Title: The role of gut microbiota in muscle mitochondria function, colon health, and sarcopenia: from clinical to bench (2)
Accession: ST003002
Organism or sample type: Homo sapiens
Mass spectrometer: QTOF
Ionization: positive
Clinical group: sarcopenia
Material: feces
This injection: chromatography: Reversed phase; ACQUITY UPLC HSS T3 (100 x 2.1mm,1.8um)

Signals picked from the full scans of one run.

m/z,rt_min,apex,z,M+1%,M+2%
241.106,2.49,4.4e2,-,-,-
216.123,2.49,3.5e2,-,-,-
327.047,2.50,1.2e3,-,-,-
193.049,2.50,1.2e3,-,-,-
307.202,2.50,1.1e3,-,-,-
401.143,2.50,7.2e2,-,-,-
623.335,2.50,4.1e2,-,-,-
57.071,2.50,3.8e2,-,-,-
98.961,2.50,3.6e2,-,-,-
90.055,2.50,3.4e2,-,-,-
103.123,2.51,1.1e3,-,-,-
211.060,2.51,5.2e2,-,-,-
209.162,2.51,5.1e2,-,-,-
621.320,2.51,3.6e2,-,-,-
231.206,2.51,3.6e2,-,-,-
310.185,2.51,3.5e2,-,-,-
145.008,2.51,3.2e2,-,-,-
344.113,2.52,8.6e2,-,-,-
260.066,2.52,3.6e2,-,-,-
85.065,2.52,3.4e2,-,-,-
56.966,2.52,3.3e2,-,-,-
69.995,2.52,3.0e2,-,-,-
185.012,2.53,1.0e3,-,-,-
81.070,2.53,5.9e2,-,-,-
127.075,2.53,5.2e2,-,-,-
250.144,2.53,4.3e2,-,-,-
172.989,2.53,3.5e2,-,-,-
494.186,2.53,2.7e2,-,-,-
174.113,2.54,1.3e3,-,-,-
183.065,2.54,4.2e2,-,-,-
283.176,2.54,3.6e2,-,-,-
351.228,2.55,1.4e3,-,-,-
318.181,2.55,5.6e2,-,-,-
251.089,2.55,4.8e2,-,-,-
325.089,2.55,3.5e2,-,-,-
183.101,2.55,4.8e2,-,-,-
155.070,2.55,3.2e2,-,-,-
165.054,2.55,3.1e2,-,-,-
187.145,2.55,2.8e2,-,-,-
265.158,2.56,1.3e3,-,-,-
252.083,2.56,4.4e2,-,-,-
198.076,2.56,3.6e2,-,-,-
310.129,2.56,3.5e2,-,-,-
407.182,2.56,3.4e2,-,-,-
270.091,2.57,1.5e3,-,-,-
432.212,2.57,7.1e2,-,-,-
339.192,2.57,5.7e2,-,-,-
120.080,2.57,4.3e2,-,-,-
93.070,2.57,3.7e2,-,-,-
354.128,2.57,3.5e2,-,-,-
153.979,2.57,3.0e2,-,-,-
177.948,2.58,3.6e2,-,-,-
270.144,2.58,3.4e2,-,-,-
352.141,2.58,3.1e2,-,-,-
207.065,2.58,2.9e2,-,-,-
601.171,2.58,2.9e2,-,-,-
72.081,2.58,2.8e2,-,-,-
386.228,2.59,1.4e3,-,-,-
278.138,2.59,3.6e2,-,-,-
98.962,2.59,3.4e2,-,-,-
339.105,2.59,3.1e2,-,-,-
180.978,2.60,9.4e2,-,-,-
326.038,2.60,6.8e2,-,-,-
240.133,2.60,6.3e2,-,-,-
241.140,2.60,5.6e2,-,-,-
295.116,2.60,3.4e2,-,-,-
265.117,2.60,7.6e2,-,-,-
316.223,2.60,7.2e2,-,-,-
259.202,2.60,6.5e2,-,-,-
305.111,2.60,4.6e2,-,-,-
414.150,2.60,4.3e2,-,-,-
165.130,2.60,3.5e2,-,-,-
453.142,2.60,3.5e2,-,-,-
123.044,2.60,2.9e2,-,-,-
380.153,2.61,8.8e2,-,-,-
297.181,2.61,8.0e2,-,-,-
314.181,2.61,7.4e2,-,-,-
401.084,2.61,5.9e2,-,-,-
382.124,2.61,5.6e2,-,-,-
297.153,2.61,5.4e2,-,-,-
109.065,2.61,4.1e2,-,-,-
236.128,2.61,3.6e2,-,-,-
156.978,2.61,3.2e2,-,-,-
171.101,2.61,3.0e2,-,-,-
351.105,2.62,7.0e2,-,-,-
151.075,2.62,6.4e2,-,-,-
87.044,2.62,4.0e2,-,-,-
211.095,2.63,8.6e2,-,-,-
285.144,2.63,6.9e2,-,-,-
330.239,2.63,6.3e2,-,-,-
217.049,2.63,5.5e2,-,-,-
142.061,2.63,5.0e2,-,-,-
321.093,2.63,4.7e2,-,-,-
387.124,2.63,3.1e2,-,-,-
153.054,2.63,2.6e2,-,-,-
210.113,2.64,6.4e2,-,-,-
239.089,2.64,5.7e2,-,-,-
471.089,2.64,2.5e2,-,-,-
391.188,2.65,4.4e2,-,-,-
225.120,2.65,4.0e2,-,-,-
181.085,2.65,3.9e2,-,-,-
79.055,2.65,3.0e2,-,-,-
214.108,2.65,7.4e2,-,-,-
182.081,2.65,6.6e2,-,-,-
321.131,2.66,1.3e3,-,-,-
287.208,2.66,9.0e2,-,-,-
232.064,2.66,8.8e2,-,-,-
228.069,2.66,5.4e2,-,-,-
348.105,2.66,4.8e2,-,-,-
295.118,2.66,3.4e2,-,-,-
176.989,2.66,2.6e2,-,-,-
139.075,2.67,3.5e2,-,-,-
235.095,2.67,3.0e2,-,-,-
380.135,2.68,1.0e3,-,-,-
323.073,2.68,3.5e2,-,-,-
252.159,2.69,1.3e3,-,-,-
313.187,2.69,7.4e2,-,-,-
130.065,2.69,6.4e2,-,-,-
258.111,2.69,3.9e2,-,-,-
227.078,2.70,9.3e2,-,-,-
231.065,2.70,8.0e2,-,-,-
137.060,2.70,7.5e2,-,-,-
191.118,2.70,4.2e2,-,-,-
179.070,2.70,3.4e2,-,-,-
441.136,2.70,3.3e2,-,-,-
197.079,2.70,3.2e2,-,-,-
295.165,2.70,7.5e2,-,-,-
309.180,2.71,1.3e3,1,20,-
197.127,2.71,1.1e3,-,-,-
222.172,2.71,7.3e2,-,-,-
229.154,2.71,5.9e2,-,-,-
239.116,2.71,5.8e2,-,-,-
283.115,2.71,3.4e2,-,-,-
159.150,2.72,9.7e2,-,-,-
128.107,2.72,7.5e2,-,-,-
172.988,2.72,4.3e2,-,-,-
195.064,2.73,3.5e2,-,-,-
155.107,2.73,3.2e2,-,-,-
359.228,2.74,9.4e2,-,-,-
407.238,2.74,5.2e2,-,-,-
367.100,2.74,4.2e2,-,-,-
288.192,2.74,3.5e2,-,-,-
159.993,2.74,3.5e2,-,-,-
384.105,2.74,3.0e2,-,-,-
393.246,2.75,1.1e3,-,-,-
146.060,2.75,4.4e2,-,-,-
337.212,2.75,3.5e2,-,-,-
72.081,2.75,3.4e2,-,-,-
459.145,2.75,3.0e2,-,-,-
265.155,2.75,8.0e2,-,-,-
264.134,2.75,6.7e2,-,-,-
389.207,2.75,6.3e2,-,-,-
120.080,2.76,5.8e2,-,-,-
297.095,2.76,3.4e2,-,-,-
107.049,2.76,2.6e2,-,-,-
210.113,2.77,1.3e3,-,-,-
152.034,2.77,6.2e2,-,-,-
222.081,2.77,5.5e2,-,-,-
291.127,2.77,4.6e2,-,-,-
235.059,2.77,4.1e2,-,-,-
93.070,2.77,3.5e2,-,-,-
298.175,2.77,3.3e2,-,-,-
259.165,2.78,9.9e2,-,-,-
281.147,2.78,8.1e2,-,-,-
267.168,2.78,3.8e2,-,-,-
123.081,2.78,3.0e2,-,-,-
367.150,2.79,4.5e2,-,-,-
539.240,2.79,3.6e2,-,-,-
199.094,2.79,2.6e2,-,-,-
174.113,2.80,1.2e3,-,-,-
439.100,2.80,7.4e2,-,-,-
421.196,2.80,3.8e2,-,-,-
434.165,2.80,3.4e2,-,-,-
349.089,2.80,1.3e3,-,-,-
193.085,2.80,5.7e2,-,-,-
332.217,2.80,4.9e2,-,-,-
255.121,2.80,4.5e2,-,-,-
351.105,2.80,3.8e2,-,-,-
136.923,2.80,3.5e2,-,-,-
201.070,2.81,1.3e3,-,-,-
136.062,2.81,8.5e2,-,-,-
439.119,2.81,6.0e2,-,-,-
109.028,2.81,4.6e2,-,-,-
345.212,2.81,4.5e2,-,-,-
379.136,2.81,3.8e2,-,-,-
229.069,2.82,6.2e2,-,-,-
341.206,2.82,4.7e2,-,-,-
237.110,2.82,4.3e2,-,-,-
171.101,2.82,4.0e2,-,-,-
191.070,2.82,3.5e2,-,-,-
310.212,2.82,3.3e2,-,-,-
241.106,2.82,3.2e2,-,-,-
235.095,2.82,3.0e2,-,-,-
402.115,2.83,1.3e3,-,-,-
380.135,2.83,1.3e3,-,-,-
186.021,2.83,7.6e2,-,-,-
318.202,2.83,6.1e2,-,-,-
300.051,2.83,4.6e2,-,-,-
483.146,2.83,3.6e2,-,-,-
136.076,2.83,2.6e2,-,-,-
